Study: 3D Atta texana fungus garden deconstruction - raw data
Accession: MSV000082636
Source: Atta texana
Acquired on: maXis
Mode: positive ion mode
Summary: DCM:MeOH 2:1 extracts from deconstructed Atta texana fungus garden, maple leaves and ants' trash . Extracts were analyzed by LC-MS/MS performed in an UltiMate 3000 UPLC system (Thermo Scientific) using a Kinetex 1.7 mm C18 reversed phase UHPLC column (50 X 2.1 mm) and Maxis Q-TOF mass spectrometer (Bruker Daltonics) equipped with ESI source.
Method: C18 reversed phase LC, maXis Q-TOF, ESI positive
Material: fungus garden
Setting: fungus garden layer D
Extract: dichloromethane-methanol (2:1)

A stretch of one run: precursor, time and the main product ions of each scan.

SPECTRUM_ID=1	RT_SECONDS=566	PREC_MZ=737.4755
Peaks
101.0725,0.17
177.0888,0.44
251.1334,0.29
262.1398,0.16
276.1190,0.15
279.1334,0.16
280.1575,0.17
290.1368,0.26
304.1147,0.16
308.1464,0.95
309.1506,0.21
345.1774,0.40
363.1931,0.16
391.2792,0.43
463.3126,0.17
575.4294,1.00
576.4263,0.38
737.4774,0.22

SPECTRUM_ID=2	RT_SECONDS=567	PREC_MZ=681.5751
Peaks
163.1123,0.06
190.1222,0.17
192.1384,0.23
218.1182,0.05
220.0972,0.16
236.1278,0.08
238.1085,0.06
262.1077,0.69
263.1103,0.07
264.1228,1.00
265.1261,0.15
280.1180,0.33
281.1178,0.04
282.1327,0.42
282.2801,0.05
283.1387,0.10
392.2441,0.04
666.6382,0.04

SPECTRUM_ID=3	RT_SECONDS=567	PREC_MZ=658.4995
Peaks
225.0771,0.03
227.0940,0.03
264.1223,0.01
265.1254,0.01
302.1067,0.01
322.1273,0.01
416.2482,0.01
432.2365,0.06
433.2350,0.01
434.2515,0.08
544.3590,0.17
545.3678,0.04
546.3755,0.29
547.3784,0.11
548.3807,0.02
656.4853,0.34
658.4982,1.00

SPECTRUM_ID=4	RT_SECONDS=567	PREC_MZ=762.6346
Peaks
177.0934,0.11
181.0479,0.08
184.0715,0.11
244.1709,0.11
260.1234,0.16
273.1994,0.22
274.1934,0.08
281.1388,0.10
288.1227,0.17
291.2091,0.10
306.1362,0.49
317.1876,0.34
345.1795,1.00
346.1826,0.31
363.1937,0.27
759.5227,0.09
760.5215,0.09
762.6234,0.08

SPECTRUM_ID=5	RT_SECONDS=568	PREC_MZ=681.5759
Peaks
163.1124,0.05
168.1026,0.03
190.1204,0.11
192.1377,0.15
218.1161,0.07
236.1262,0.12
254.1393,0.04
262.1071,0.11
264.1223,1.00
265.1255,0.16
280.1177,0.03
282.1326,0.48
283.1371,0.08

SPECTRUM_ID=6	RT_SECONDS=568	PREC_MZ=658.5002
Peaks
225.0768,0.01
227.0909,0.02
322.1225,0.02
416.2433,0.02
432.2387,0.01
434.2468,0.09
435.2508,0.01
544.3614,0.02
546.3756,0.28
547.3795,0.09
548.3846,0.02
656.4841,0.03
658.4994,1.00

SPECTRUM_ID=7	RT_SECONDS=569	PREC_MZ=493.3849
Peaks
107.0565,0.05
132.0914,0.04
223.1256,0.06
233.7942,0.04
246.1536,0.03
269.1372,0.29
270.1396,0.07
271.1348,0.04
277.1337,0.04
280.8642,0.04
334.8208,0.04
336.7979,0.06
381.2592,1.00
382.2624,0.24
383.2723,0.05
491.2525,0.04
491.5019,0.04
493.3850,0.67

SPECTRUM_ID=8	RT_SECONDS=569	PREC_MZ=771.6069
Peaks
182.0827,0.15
210.0748,0.41
211.0582,0.09
228.0862,0.27
270.0959,0.11
294.2054,0.08
340.2101,0.20
382.2211,0.76
383.2235,0.18
400.2330,0.16
424.2664,0.12
442.2762,0.12
512.3559,0.21
554.4035,0.33
555.4062,0.16
666.5278,1.00
667.5291,0.39
668.5358,0.13

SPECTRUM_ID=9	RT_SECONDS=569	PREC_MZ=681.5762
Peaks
107.0485,0.03
163.1131,0.08
168.1012,0.04
190.1201,0.12
192.1378,0.30
193.1377,0.06
218.1153,0.06
225.0780,0.03
236.1279,0.14
254.1384,0.05
262.1071,0.05
264.1216,1.00
265.1248,0.16
282.1329,0.41
283.1346,0.07
681.5747,0.05

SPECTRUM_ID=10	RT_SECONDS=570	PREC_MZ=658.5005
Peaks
181.0861,0.02
225.0757,0.04
227.0910,0.06
239.0928,0.01
269.1013,0.02
322.1265,0.02
416.2456,0.05
434.2484,0.10
435.2487,0.03
544.3555,0.03
546.3730,0.38
547.3771,0.12
548.3763,0.01
601.4409,0.01
656.4850,0.04
658.4990,1.00

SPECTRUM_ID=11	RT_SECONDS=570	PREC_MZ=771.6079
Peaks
182.0807,0.34
210.0755,0.18
211.0587,0.16
228.0869,0.43
246.0983,0.09
270.0984,0.09
312.1426,0.16
312.2192,0.11
340.2103,0.24
382.2218,0.29
396.2765,0.11
400.2326,0.11
424.2664,0.16
442.2798,0.19
554.4045,0.41
666.5293,1.00
667.5325,0.41
668.5371,0.14

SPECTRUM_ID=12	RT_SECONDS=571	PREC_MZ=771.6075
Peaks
182.0811,0.33
200.0902,0.19
210.0748,0.15
211.0626,0.19
228.0854,0.55
276.2702,0.20
290.2803,0.26
294.2069,0.12
312.2126,0.14
340.2081,0.17
396.2756,0.15
424.2708,0.14
442.2775,0.20
554.4006,0.33
555.4032,0.14
666.5264,1.00
667.5347,0.36
668.5312,0.12

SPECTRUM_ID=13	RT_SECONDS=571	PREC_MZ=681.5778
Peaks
190.1244,0.12
191.1322,0.05
192.1355,0.11
207.0717,0.05
216.1022,0.12
225.0769,0.05
234.1139,0.15
236.1311,0.06
253.1057,0.09
262.1071,1.00
263.1138,0.21
264.1230,0.19
280.1192,0.24
282.1327,0.20
282.2799,0.09
286.1288,0.05
392.2377,0.05
435.3318,0.06

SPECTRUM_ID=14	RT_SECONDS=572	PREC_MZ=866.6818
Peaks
277.1577,0.31
305.1507,0.98
323.1600,0.68
417.2768,0.34
435.2846,1.00
436.2902,0.27
449.3029,0.21
453.2970,0.22
477.2975,0.41
495.3060,0.20
547.4130,0.44
565.4193,0.31
607.4365,0.72
608.4355,0.24
649.4806,0.25
761.6083,0.45
762.6102,0.33
763.6104,0.20

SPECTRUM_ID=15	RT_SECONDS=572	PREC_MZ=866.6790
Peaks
277.1505,0.27
305.1509,0.65
306.1507,0.21
323.1593,0.67
324.1584,0.20
417.2724,0.46
435.2852,1.00
436.2888,0.26
449.3014,0.26
477.2971,0.34
495.3088,0.26
547.4146,0.52
565.4199,0.40
607.4330,0.64
608.4379,0.23
649.4843,0.22
761.6101,0.35
762.6068,0.18

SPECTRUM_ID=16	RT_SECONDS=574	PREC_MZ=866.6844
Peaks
277.1562,0.64
305.1499,0.59
306.1494,0.32
323.1609,0.82
324.1620,0.39
417.2791,0.38
435.2895,1.00
495.3015,0.32
519.3419,0.35
547.4133,0.77
548.4213,0.38
565.4215,0.61
607.4315,0.58
608.4376,0.47
649.4739,0.32
761.6059,0.97
762.6078,0.39
864.5964,0.31

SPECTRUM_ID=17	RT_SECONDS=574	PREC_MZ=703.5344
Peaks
177.0865,1.00
178.0895,0.07
181.1203,0.05
187.1463,0.05
193.1194,0.33
194.1145,0.05
265.1747,0.58
266.1771,0.07
281.2090,0.04
337.2303,0.33
338.2358,0.08
353.2669,0.07
409.2939,0.08
425.3170,0.09
497.3824,0.09
550.4028,0.07
551.4045,0.05
594.4023,0.12

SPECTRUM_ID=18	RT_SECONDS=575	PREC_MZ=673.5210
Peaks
177.0879,1.00
178.0904,0.10
193.1196,0.32
194.1227,0.04
265.1775,0.21
337.2343,0.37
338.2365,0.07
425.3236,0.04
497.3800,0.07

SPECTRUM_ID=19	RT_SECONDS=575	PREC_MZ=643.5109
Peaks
177.0880,1.00
178.0904,0.09
193.1189,0.54
194.1197,0.04
265.1765,0.03
337.2346,0.36
338.2368,0.06
353.2653,0.04
497.3787,0.15
498.3819,0.05

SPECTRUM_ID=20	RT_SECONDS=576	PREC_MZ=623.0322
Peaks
246.9254,0.08
269.9370,0.11
291.9425,0.07
331.9570,0.22
351.9598,0.09
353.9576,0.08
373.9603,0.07
393.9723,0.30
413.9770,0.09
415.9681,0.15
455.9858,0.16
475.9932,0.19
477.9865,0.37
478.9897,0.09
540.0071,1.00
558.0141,0.38
621.4482,0.07
623.0300,0.78

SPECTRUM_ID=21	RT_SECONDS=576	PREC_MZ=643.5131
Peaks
177.0873,1.00
178.0901,0.06
193.1186,0.51
194.1215,0.05
265.1753,0.04
337.2333,0.37
338.2358,0.07
497.3815,0.11
498.3844,0.04

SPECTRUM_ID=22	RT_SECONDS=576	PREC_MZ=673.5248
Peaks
163.1423,0.04
177.0877,1.00
178.0946,0.04
193.1191,0.27
265.1768,0.16
337.2344,0.45
338.2410,0.09
339.2405,0.03
425.3182,0.06
497.3846,0.05
670.4911,0.04

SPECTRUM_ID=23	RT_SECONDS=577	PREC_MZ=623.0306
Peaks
168.0022,0.12
285.9509,0.09
311.9482,0.10
331.9512,0.24
349.9677,0.08
351.9579,0.10
393.9691,0.23
413.9784,0.14
415.9677,0.11
455.9855,0.15
457.9864,0.10
475.9888,0.31
477.9907,0.40
478.9934,0.12
540.0038,0.91
541.0046,0.10
558.0139,0.40
623.0305,1.00

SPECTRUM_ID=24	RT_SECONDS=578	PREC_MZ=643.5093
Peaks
177.0877,1.00
178.0883,0.11
179.1001,0.04
193.1189,0.41
194.1234,0.07
265.1763,0.04
337.2350,0.27
338.2324,0.05
353.2611,0.03
497.3784,0.09

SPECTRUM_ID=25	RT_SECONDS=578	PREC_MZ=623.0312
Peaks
245.9351,0.11
287.9458,0.12
331.9501,0.11
349.9609,0.16
351.9610,0.17
353.9580,0.11
373.9668,0.12
393.9721,0.36
413.9732,0.24
415.9683,0.15
455.9913,0.26
475.9955,0.28
477.9889,0.33
537.9979,0.13
540.0045,1.00
541.0045,0.22
558.0136,0.30
623.0312,0.90

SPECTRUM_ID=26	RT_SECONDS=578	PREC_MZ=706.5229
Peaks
184.0990,0.10
199.1085,0.07
240.1678,0.08
260.1249,0.08
306.1295,0.11
344.1808,0.07
362.1878,0.17
380.2043,0.08
408.2007,0.08
418.2568,0.08
438.2660,0.08
448.3301,0.12
482.2761,0.13
550.4082,0.08
594.3960,0.45
595.4016,0.11
596.4065,0.09
706.5181,1.00

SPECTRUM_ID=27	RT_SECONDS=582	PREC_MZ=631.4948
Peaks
362.1878,0.06
418.2488,0.23
419.2524,0.06
474.3121,1.00
475.3164,0.29
476.3200,0.05
530.3739,0.63
531.3775,0.20
532.3788,0.04
586.4360,0.37
587.4391,0.14

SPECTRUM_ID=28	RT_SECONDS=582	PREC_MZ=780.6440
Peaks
251.1416,0.08
279.1347,0.18
297.1457,0.11
363.2630,0.09
391.2598,1.00
392.2650,0.23
409.2699,0.36
410.2704,0.06
493.3996,0.07
521.3965,0.47
522.3970,0.24
539.4014,0.07
623.4694,0.08
651.5354,0.11
735.5866,0.24
736.5914,0.08
777.5469,0.07
778.5578,0.07

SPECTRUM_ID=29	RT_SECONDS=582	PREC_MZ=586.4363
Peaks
145.0983,0.06
147.1155,0.12
184.0548,0.06
189.1614,0.06
269.2363,0.06
282.2791,0.08
306.1228,0.11
342.2165,0.07
362.1846,0.40
363.1867,0.10
418.2504,0.56
419.2414,0.13
474.3121,1.00
475.3119,0.38
476.3271,0.08
530.3765,0.34
531.3842,0.10
586.4391,0.08

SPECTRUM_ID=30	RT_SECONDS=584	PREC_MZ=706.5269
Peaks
308.1572,0.07
316.1918,0.08
362.1906,0.14
372.2505,0.13
418.2559,0.14
436.2701,0.25
437.2799,0.08
464.2501,0.11
474.3441,0.08
482.2747,0.15
483.2735,0.09
492.3290,0.10
496.2633,0.09
549.4064,0.08
594.3951,0.50
595.4064,0.13
663.4561,0.10
706.5226,1.00

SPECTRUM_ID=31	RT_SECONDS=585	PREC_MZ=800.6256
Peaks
219.0648,0.09
221.0812,0.17
223.0928,0.17
239.0928,0.15
249.0776,0.17
257.1064,0.13
265.0713,0.32
267.0857,0.99
268.0898,0.12
283.0800,0.21
285.0968,1.00
286.0981,0.13
307.0795,0.10
325.0950,0.13
339.1485,0.09
341.1642,0.26
410.2470,0.09
540.3974,0.10

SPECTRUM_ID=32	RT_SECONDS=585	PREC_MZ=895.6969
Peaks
290.1773,0.05
316.1554,0.09
344.1507,0.09
360.1435,0.09
362.1613,0.36
363.1651,0.09
380.1702,0.44
381.1701,0.15
436.2379,0.12
538.2384,0.05
539.2419,1.00
540.2473,0.48
541.2474,0.08
583.2346,0.07
615.2563,0.18
616.2632,0.14
893.5555,0.16
895.6871,0.08

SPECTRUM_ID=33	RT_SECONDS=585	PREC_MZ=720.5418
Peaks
234.1458,0.12
238.1560,0.09
260.1265,0.09
278.1414,0.21
280.1545,0.08
306.1443,0.09
324.1388,0.12
392.2802,0.11
436.2686,0.11
452.2974,0.28
453.3022,0.10
496.2829,0.24
564.4218,0.14
566.4069,0.08
608.4178,0.50
609.4051,0.14
610.4088,0.09
720.5322,1.00

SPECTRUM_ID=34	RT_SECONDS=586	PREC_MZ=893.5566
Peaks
316.1557,0.04
334.1631,0.04
360.1453,0.06
362.1592,0.21
363.1620,0.04
380.1705,0.15
381.1776,0.04
436.2312,0.04
539.2419,1.00
540.2463,0.34
541.2465,0.08
615.2584,0.14
616.2592,0.06
893.5595,0.12

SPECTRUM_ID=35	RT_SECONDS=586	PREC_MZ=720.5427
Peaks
135.1219,0.06
234.1468,0.08
278.1400,0.12
324.1427,0.25
360.2038,0.04
390.2589,0.06
436.2712,0.17
452.2963,0.05
453.3037,0.04
454.2786,0.04
496.2905,0.26
497.2961,0.08
548.4033,0.12
608.4124,0.48
609.4156,0.28
610.4249,0.04
660.5153,0.04
720.5397,1.00

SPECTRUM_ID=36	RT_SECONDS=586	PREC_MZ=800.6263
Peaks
175.0714,0.08
221.0767,0.18
223.0964,0.10
239.0924,0.12
249.0763,0.17
250.0787,0.10
256.0777,0.09
265.0716,0.33
267.0870,1.00
283.0799,0.33
285.0980,0.67
325.0979,0.09
341.1578,0.28
350.1946,0.10
368.2098,0.14
410.2495,0.25
411.2520,0.08
540.3833,0.18

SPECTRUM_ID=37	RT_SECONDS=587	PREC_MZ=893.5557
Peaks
362.1612,0.09
380.1706,0.13
436.2325,0.04
539.2432,1.00
540.2460,0.38
541.2495,0.07
583.2317,0.03
615.2589,0.15
616.2595,0.06
893.5542,0.13

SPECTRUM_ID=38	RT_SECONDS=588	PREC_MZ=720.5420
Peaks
234.1477,0.05
260.1284,0.09
262.1486,0.08
278.1382,0.28
307.1428,0.06
324.1440,0.30
360.2144,0.07
384.1624,0.10
390.2655,0.13
408.2308,0.05
436.2748,0.12
452.2998,0.09
476.1365,0.07
496.2916,0.37
497.2743,0.06
608.4187,0.48
609.4244,0.20
720.5457,1.00

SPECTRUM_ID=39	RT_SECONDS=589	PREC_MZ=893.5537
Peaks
362.1609,0.11
380.1712,0.09
539.2419,1.00
540.2460,0.38
541.2521,0.06
615.2581,0.17
616.2607,0.07
893.5582,0.14

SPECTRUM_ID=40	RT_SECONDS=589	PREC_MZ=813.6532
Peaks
238.0698,0.27
266.1387,0.18
284.1503,0.16
312.1453,0.21
322.1982,0.16
350.1960,0.70
368.2073,0.50
396.2723,0.30
424.2703,0.92
425.2703,0.19
442.2778,0.34
480.3310,1.00
481.3346,0.45
498.3437,0.20
526.4082,0.16
554.4030,0.66
555.4139,0.19
610.4694,0.28

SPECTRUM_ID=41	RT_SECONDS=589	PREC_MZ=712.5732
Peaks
121.0983,0.08
149.0587,0.20
161.1282,0.05
162.0957,0.04
177.0529,0.06
181.1255,0.04
193.0516,0.10
195.0665,0.10
221.0443,0.23
236.1001,0.04
239.0552,1.00
240.0535,0.07
241.0728,0.04
257.0646,0.14
258.0666,0.04
295.1204,0.07
313.1268,0.06
453.3343,0.05

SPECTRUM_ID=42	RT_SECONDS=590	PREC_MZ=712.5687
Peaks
95.0863,0.04
121.1006,0.05
149.0586,0.21
177.0517,0.13
195.0605,0.10
221.0450,0.20
235.0909,0.04
239.0544,1.00
240.0582,0.15
257.0652,0.14
295.1180,0.20
296.1255,0.03
313.1294,0.09
351.1779,0.03
425.2439,0.04

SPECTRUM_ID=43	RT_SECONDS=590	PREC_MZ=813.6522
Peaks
210.0742,0.21
238.0691,0.13
284.1449,0.17
294.1335,0.18
312.1420,0.23
336.1429,0.12
350.1948,0.67
368.2065,0.33
396.2681,0.19
424.2671,1.00
425.2704,0.28
442.2759,0.29
480.3311,0.68
481.3330,0.13
526.4055,0.14
554.4037,0.60
555.4060,0.31
610.4647,0.20

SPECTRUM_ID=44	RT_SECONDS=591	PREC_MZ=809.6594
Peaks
210.0696,0.13
244.1309,0.24
246.1483,0.30
290.1402,0.39
294.1338,0.36
312.1487,0.16
318.1316,0.24
336.1425,1.00
337.1433,0.16
350.1945,0.55
368.2065,0.21
392.2086,0.19
396.2687,0.27
424.2660,0.91
452.3332,0.19
480.3283,0.38
554.4002,0.44
610.4666,0.18

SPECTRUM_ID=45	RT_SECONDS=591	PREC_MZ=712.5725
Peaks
149.0593,0.16
150.0610,0.05
177.0554,0.12
195.0666,0.07
211.0602,0.06
221.0450,0.33
222.0469,0.05
239.0548,1.00
240.0586,0.12
241.0650,0.04
257.0635,0.12
295.1166,0.09
313.1247,0.08
314.1284,0.03
425.2472,0.04
439.3529,0.03

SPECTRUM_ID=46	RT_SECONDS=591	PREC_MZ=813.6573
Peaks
210.0732,0.14
238.0733,0.24
246.1472,0.22
290.1364,0.16
294.1326,0.26
312.1420,0.13
336.1429,0.23
337.1449,0.16
350.1949,0.49
368.2049,0.20
424.2671,1.00
425.2725,0.30
442.2815,0.29
480.3304,0.53
481.3347,0.15
526.4130,0.13
554.4067,0.59
555.4064,0.16

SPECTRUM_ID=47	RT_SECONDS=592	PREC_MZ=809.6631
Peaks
169.0496,0.15
244.1276,0.10
246.1477,0.41
274.1438,0.10
290.1366,0.48
292.1538,0.08
308.1497,0.14
318.1342,0.12
334.1240,0.17
336.1433,1.00
337.1477,0.18
350.1938,0.19
368.2128,0.14
392.2100,0.15
424.2673,0.31
442.2845,0.09
480.3294,0.19
554.4120,0.10

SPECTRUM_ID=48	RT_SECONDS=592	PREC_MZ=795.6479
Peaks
230.1165,0.12
250.1443,0.29
265.0762,0.08
276.1198,0.19
278.1365,1.00
279.1405,0.16
294.1317,0.22
295.1425,0.07
304.1205,0.28
322.1289,0.69
323.1266,0.22
334.1970,0.10
340.1437,0.10
376.1781,0.07
378.1905,0.18
396.2034,0.24
508.3214,0.08
792.5891,0.07

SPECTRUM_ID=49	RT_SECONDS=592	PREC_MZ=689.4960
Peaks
169.0450,0.08
194.0768,0.03
205.0477,0.03
221.0408,0.03
241.0666,0.10
242.0739,0.04
297.0699,0.03
308.1465,0.03
316.1365,0.03
353.1262,0.05
465.2396,0.13
466.2511,0.04
467.2634,0.05
522.3221,0.03
577.3676,0.31
578.3781,0.11
579.3871,0.15
689.4944,1.00

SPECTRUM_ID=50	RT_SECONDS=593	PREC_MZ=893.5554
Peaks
539.2421,1.00
540.2444,0.36
541.2496,0.06
614.2498,0.04
615.2582,0.19
616.2599,0.06
893.5563,0.10

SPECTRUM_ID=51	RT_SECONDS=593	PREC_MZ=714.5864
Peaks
151.0748,0.07
169.0508,0.24
169.0839,0.11
177.0501,0.06
195.0657,0.23
197.0791,0.25
213.0736,0.07
221.0441,0.30
223.0596,0.28
239.0568,0.52
240.0592,0.15
241.0716,1.00
242.0737,0.20
257.0656,0.08
259.0787,0.12
297.1357,0.21
313.1276,0.13
315.1429,0.06

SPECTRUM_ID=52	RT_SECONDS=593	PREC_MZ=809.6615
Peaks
169.0488,0.08
244.1331,0.21
246.1481,0.21
247.1521,0.09
274.1449,0.08
290.1392,0.37
291.1439,0.07
308.1500,0.12
312.1423,0.05
316.1147,0.09
318.1346,0.11
334.1292,0.12
336.1457,1.00
337.1473,0.22
354.1541,0.09
392.2043,0.19
410.2135,0.10
424.2680,0.13

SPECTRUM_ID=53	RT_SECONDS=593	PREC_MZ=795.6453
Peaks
222.1183,0.08
226.1239,0.08
232.1315,0.17
250.1434,0.29
276.1237,0.19
277.1278,0.08
278.1393,1.00
294.1360,0.08
311.0789,0.11
322.1295,0.88
323.1225,0.08
334.2012,0.11
340.1379,0.20
341.1449,0.10
378.1869,0.17
396.1931,0.10
791.5733,0.15
792.5723,0.13

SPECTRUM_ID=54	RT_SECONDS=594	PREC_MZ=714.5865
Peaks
151.0745,0.07
167.0684,0.04
169.0499,0.23
179.0683,0.04
195.0638,0.15
197.0805,0.12
198.0844,0.06
213.0771,0.06
221.0430,0.29
223.0594,0.20
224.0619,0.04
239.0541,0.19
241.0703,1.00
242.0733,0.09
257.0628,0.04
259.0768,0.09
297.1343,0.13
315.1429,0.04

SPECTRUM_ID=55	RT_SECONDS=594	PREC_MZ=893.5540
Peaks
373.2112,0.03
539.2409,1.00
540.2448,0.36
541.2496,0.05
615.2587,0.16
616.2585,0.06
893.5577,0.15

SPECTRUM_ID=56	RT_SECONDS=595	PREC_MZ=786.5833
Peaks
116.1201,0.02
173.1503,0.02
279.1423,0.02
280.1296,0.03
299.1098,0.02
391.2480,0.03
393.2665,0.03
410.2707,0.02
411.2704,0.02
523.3978,0.04
560.3161,0.03
562.3318,0.03
672.4435,0.03
674.4554,0.14
675.4601,0.05
680.5427,0.02
784.5690,0.11
786.5858,1.00

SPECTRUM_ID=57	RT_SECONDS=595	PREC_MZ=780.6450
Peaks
251.1394,0.05
279.1337,0.23
297.1426,0.05
336.1442,0.08
363.2607,0.08
391.2574,1.00
392.2612,0.25
409.2682,0.44
410.2735,0.10
521.3928,0.72
522.3959,0.27
539.4010,0.07
577.4545,0.06
605.4492,0.05
623.4678,0.08
651.5275,0.11
735.5868,0.20
736.5911,0.11

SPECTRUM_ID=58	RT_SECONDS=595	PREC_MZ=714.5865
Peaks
151.0759,0.10
169.0482,0.27
179.0344,0.14
195.0623,0.21
197.0808,0.37
198.0827,0.09
213.0770,0.08
221.0435,0.93
222.0496,0.17
223.0572,0.27
239.0542,0.48
241.0705,1.00
242.0724,0.12
257.0651,0.11
295.1182,0.08
297.1345,0.19
313.1257,0.11
315.1431,0.13

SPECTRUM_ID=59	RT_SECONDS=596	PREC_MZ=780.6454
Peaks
279.1330,0.16
297.1455,0.08
335.2703,0.05
336.1424,0.08
363.2628,0.05
391.2593,1.00
392.2617,0.25
409.2698,0.41
410.2747,0.11
493.3984,0.08
521.3945,0.73
522.4008,0.18
539.4078,0.05
623.4653,0.12
651.5281,0.15
652.5379,0.07
735.5888,0.26
736.5930,0.14

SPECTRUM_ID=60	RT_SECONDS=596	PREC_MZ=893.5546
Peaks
539.2413,1.00
540.2453,0.39
541.2516,0.06
584.2299,0.03
614.2480,0.04
615.2559,0.19
616.2623,0.08
617.2656,0.03
893.5582,0.18
